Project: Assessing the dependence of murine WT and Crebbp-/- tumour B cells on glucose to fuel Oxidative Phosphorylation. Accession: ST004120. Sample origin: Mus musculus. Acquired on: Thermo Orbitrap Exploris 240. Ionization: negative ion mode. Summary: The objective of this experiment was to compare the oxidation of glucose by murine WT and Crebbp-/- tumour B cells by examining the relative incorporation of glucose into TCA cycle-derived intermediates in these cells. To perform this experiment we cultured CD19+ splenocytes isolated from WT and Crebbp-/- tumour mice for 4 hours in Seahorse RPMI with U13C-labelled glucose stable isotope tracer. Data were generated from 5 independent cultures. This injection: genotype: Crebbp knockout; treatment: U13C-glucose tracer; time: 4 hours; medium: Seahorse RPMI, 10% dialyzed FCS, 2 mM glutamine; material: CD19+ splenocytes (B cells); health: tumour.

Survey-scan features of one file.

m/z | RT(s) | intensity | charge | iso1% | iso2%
246.057 | 152 | 4.7e4 | - | - | -
214.135 | 153 | 2.2e5 | - | - | -
83.025 | 153 | 1.3e5 | - | - | -
312.172 | 153 | 1.2e5 | - | - | -
461.160 | 153 | 1.2e5 | - | - | -
760.514 | 153 | 1.0e5 | - | - | -
317.139 | 153 | 9.7e4 | - | - | -
273.076 | 153 | 4.7e4 | - | - | -
868.622 | 153 | 4.6e4 | - | - | -
189.092 | 153 | 4.4e4 | - | - | -
182.072 | 153 | 4.1e4 | - | - | -
723.517 | 153 | 4.0e4 | - | - | -
332.065 | 153 | 3.9e4 | - | - | -
239.140 | 153 | 6.2e5 | 1 | 14 | -
873.671 | 153 | 5.8e5 | 1 | 57 | 19
339.200 | 153 | 3.0e5 | - | - | -
871.655 | 153 | 2.5e5 | 1 | 67 | -
265.148 | 153 | 1.9e5 | - | - | -
325.156 | 153 | 1.9e5 | 1 | 25 | -
182.989 | 153 | 1.5e5 | - | - | -
473.283 | 153 | 8.8e4 | - | - | -
421.227 | 153 | 7.6e4 | - | - | -
845.639 | 153 | 7.4e4 | - | - | -
169.060 | 153 | 6.8e4 | - | - | -
144.992 | 153 | 6.6e4 | - | - | -
739.512 | 153 | 5.8e4 | - | - | -
80.012 | 153 | 5.7e4 | - | - | -
84.841 | 153 | 5.1e4 | - | - | -
221.082 | 153 | 5.0e4 | - | - | -
779.580 | 153 | 4.8e4 | - | - | -
301.072 | 153 | 4.6e4 | - | - | -
149.072 | 153 | 4.5e4 | - | - | -
796.561 | 153 | 4.4e4 | - | - | -
381.203 | 154 | 7.6e5 | 1 | 22 | -
325.184 | 154 | 5.5e5 | 1 | 20 | -
154.041 | 154 | 5.0e5 | 1 | 12 | -
154.087 | 154 | 2.7e5 | - | - | -
269.103 | 154 | 2.5e5 | - | - | -
116.929 | 154 | 1.5e5 | - | - | -
162.982 | 154 | 9.9e4 | - | - | -
221.155 | 154 | 8.3e4 | - | - | -
258.968 | 154 | 7.9e4 | - | - | -
314.140 | 154 | 7.3e4 | - | - | -
162.031 | 154 | 6.9e4 | - | - | -
616.471 | 154 | 6.5e4 | - | - | -
735.530 | 154 | 5.3e4 | - | - | -
201.150 | 154 | 4.7e4 | - | - | -
141.021 | 154 | 4.6e4 | - | - | -
347.150 | 154 | 4.4e4 | - | - | -
313.165 | 154 | 4.3e4 | - | - | -
768.547 | 154 | 3.7e4 | - | - | -
311.169 | 155 | 5.9e5 | - | - | -
386.182 | 155 | 5.0e5 | 1 | 23 | -
112.986 | 155 | 3.0e5 | - | - | -
179.989 | 155 | 2.9e5 | - | - | -
297.153 | 155 | 2.2e5 | - | - | -
252.135 | 155 | 2.1e5 | - | - | -
248.080 | 155 | 2.0e5 | - | - | -
219.114 | 155 | 1.5e5 | - | - | -
267.109 | 155 | 1.4e5 | - | - | -
166.016 | 155 | 9.5e4 | - | - | -
167.054 | 155 | 9.3e4 | - | - | -
241.108 | 155 | 8.8e4 | - | - | -
275.093 | 155 | 8.6e4 | - | - | -
492.346 | 155 | 8.4e4 | - | - | -
255.088 | 155 | 6.8e4 | - | - | -
351.185 | 155 | 6.4e4 | - | - | -
448.212 | 155 | 6.3e4 | - | - | -
761.545 | 155 | 6.0e4 | - | - | -
243.160 | 155 | 5.4e4 | - | - | -
765.526 | 155 | 4.9e4 | - | - | -
437.267 | 156 | 7.3e5 | 1 | 21 | -
582.341 | 156 | 6.9e5 | - | - | -
115.004 | 156 | 6.4e5 | - | - | -
436.283 | 156 | 5.2e5 | - | - | -
464.315 | 156 | 4.4e5 | - | - | -
227.093 | 156 | 4.3e5 | - | - | -
241.072 | 156 | 4.1e5 | - | - | -
193.051 | 156 | 2.9e5 | - | - | -
223.061 | 156 | 2.9e5 | - | - | -
225.077 | 156 | 2.7e5 | - | - | -
460.328 | 156 | 2.3e5 | - | - | -
297.134 | 156 | 1.9e5 | - | - | -
342.135 | 156 | 1.7e5 | - | - | -
351.145 | 156 | 1.5e5 | - | - | -
568.362 | 156 | 1.5e5 | - | - | -
239.093 | 156 | 1.4e5 | - | - | -
211.098 | 156 | 1.2e5 | - | - | -
152.072 | 156 | 1.1e5 | - | - | -
330.171 | 156 | 8.3e4 | - | - | -
227.129 | 156 | 8.1e4 | - | - | -
210.077 | 156 | 8.0e4 | - | - | -
277.145 | 156 | 6.8e4 | - | - | -
225.113 | 156 | 4.3e4 | - | - | -
599.320 | 157 | 7.3e5 | - | - | -
199.098 | 157 | 6.6e5 | - | - | -
171.103 | 157 | 5.8e5 | - | - | -
113.061 | 157 | 5.5e5 | - | - | -
260.129 | 157 | 5.1e5 | - | - | -
213.077 | 157 | 4.8e5 | - | - | -
199.061 | 157 | 4.7e5 | - | - | -
143.071 | 157 | 4.7e5 | - | - | -
152.986 | 157 | 4.6e5 | - | - | -
224.093 | 157 | 4.5e5 | - | - | -
254.103 | 157 | 4.1e5 | - | - | -
185.046 | 157 | 3.9e5 | - | - | -
99.045 | 157 | 3.3e5 | - | - | -
129.056 | 157 | 3.2e5 | - | - | -
177.056 | 157 | 3.1e5 | - | - | -
173.046 | 157 | 3.0e5 | - | - | -
173.118 | 157 | 3.0e5 | - | - | -
185.118 | 157 | 3.0e5 | - | - | -
205.051 | 157 | 2.7e5 | - | - | -
127.076 | 157 | 2.6e5 | - | - | -
201.077 | 157 | 2.5e5 | - | - | -
439.119 | 157 | 2.4e5 | - | - | -
187.061 | 157 | 2.4e5 | - | - | -
241.144 | 157 | 2.3e5 | - | - | -
223.109 | 157 | 2.3e5 | - | - | -
165.058 | 157 | 2.2e5 | - | - | -
201.113 | 157 | 2.2e5 | - | - | -
133.077 | 157 | 2.2e5 | - | - | -
94.030 | 157 | 2.1e5 | - | - | -
197.082 | 157 | 2.1e5 | - | - | -
435.252 | 157 | 2.1e5 | - | - | -
169.087 | 157 | 2.0e5 | - | - | -
211.061 | 157 | 2.0e5 | - | - | -
184.062 | 157 | 2.0e5 | - | - | -
159.066 | 157 | 2.0e5 | - | - | -
215.092 | 157 | 1.9e5 | - | - | -
187.097 | 157 | 1.8e5 | - | - | -
397.198 | 157 | 1.8e5 | - | - | -
243.087 | 157 | 1.7e5 | - | - | -
155.071 | 157 | 1.6e5 | - | - | -
240.088 | 157 | 1.6e5 | - | - | -
140.072 | 157 | 1.6e5 | - | - | -
215.129 | 157 | 1.5e5 | - | - | -
344.150 | 157 | 1.5e5 | - | - | -
99.009 | 157 | 1.5e5 | - | - | -
317.124 | 157 | 1.5e5 | - | - | -
227.165 | 157 | 1.4e5 | - | - | -
270.098 | 157 | 1.4e5 | - | - | -
168.030 | 157 | 1.4e5 | - | - | -
173.082 | 157 | 1.3e5 | - | - | -
213.113 | 157 | 1.2e5 | - | - | -
166.058 | 157 | 1.2e5 | - | - | -
111.045 | 157 | 1.2e5 | - | - | -
229.072 | 157 | 1.2e5 | - | - | -
195.066 | 157 | 1.1e5 | - | - | -
311.162 | 157 | 1.1e5 | - | - | -
209.082 | 157 | 1.1e5 | - | - | -
179.071 | 157 | 1.0e5 | - | - | -
196.061 | 157 | 9.6e4 | - | - | -
113.024 | 157 | 9.3e4 | - | - | -
221.045 | 157 | 9.1e4 | - | - | -
145.051 | 157 | 9.1e4 | - | - | -
181.087 | 157 | 8.7e4 | - | - | -
147.093 | 157 | 8.7e4 | - | - | -
299.259 | 157 | 8.3e4 | - | - | -
293.151 | 157 | 8.0e4 | - | - | -
168.067 | 157 | 7.7e4 | - | - | -
210.012 | 157 | 6.7e4 | - | - | -
301.023 | 157 | 6.4e4 | - | - | -
83.014 | 157 | 6.0e4 | - | - | -
143.035 | 158 | 6.5e5 | - | - | -
169.018 | 158 | 5.9e5 | - | - | -
177.023 | 158 | 5.8e5 | - | - | -
448.364 | 158 | 3.9e5 | - | - | -
494.254 | 158 | 3.0e5 | - | - | -
134.047 | 158 | 2.6e5 | - | - | -
170.082 | 158 | 2.3e5 | - | - | -
480.742 | 158 | 2.3e5 | - | - | -
283.008 | 158 | 1.8e5 | - | - | -
226.929 | 158 | 1.7e5 | - | - | -
456.239 | 158 | 1.6e5 | - | - | -
357.062 | 158 | 1.4e5 | - | - | -
165.058 | 158 | 1.4e5 | - | - | -
484.261 | 158 | 1.4e5 | - | - | -
136.991 | 158 | 1.4e5 | - | - | -
496.269 | 158 | 1.3e5 | - | - | -
130.023 | 158 | 9.4e4 | - | - | -
495.764 | 158 | 8.8e4 | - | - | -
286.010 | 158 | 6.3e4 | - | - | -
125.024 | 158 | 5.3e4 | - | - | -
605.258 | 159 | 1.7e5 | - | - | -
467.735 | 159 | 1.4e5 | - | - | -
156.067 | 159 | 1.2e5 | - | - | -
372.126 | 160 | 1.7e5 | - | - | -
108.020 | 160 | 5.3e4 | - | - | -
420.170 | 160 | 4.9e4 | - | - | -
449.368 | 161 | 6.5e4 | - | - | -
178.054 | 161 | 5.3e4 | - | - | -
254.698 | 162 | 1.7e5 | - | - | -
503.207 | 162 | 9.0e4 | - | - | -
501.665 | 162 | 8.6e4 | 2 | 47 | -
278.107 | 162 | 3.8e4 | - | - | -
454.317 | 163 | 7.9e4 | - | - | -
166.050 | 163 | 6.3e4 | - | - | -
344.035 | 163 | 4.9e4 | - | - | -
357.047 | 165 | 1.1e5 | - | - | -
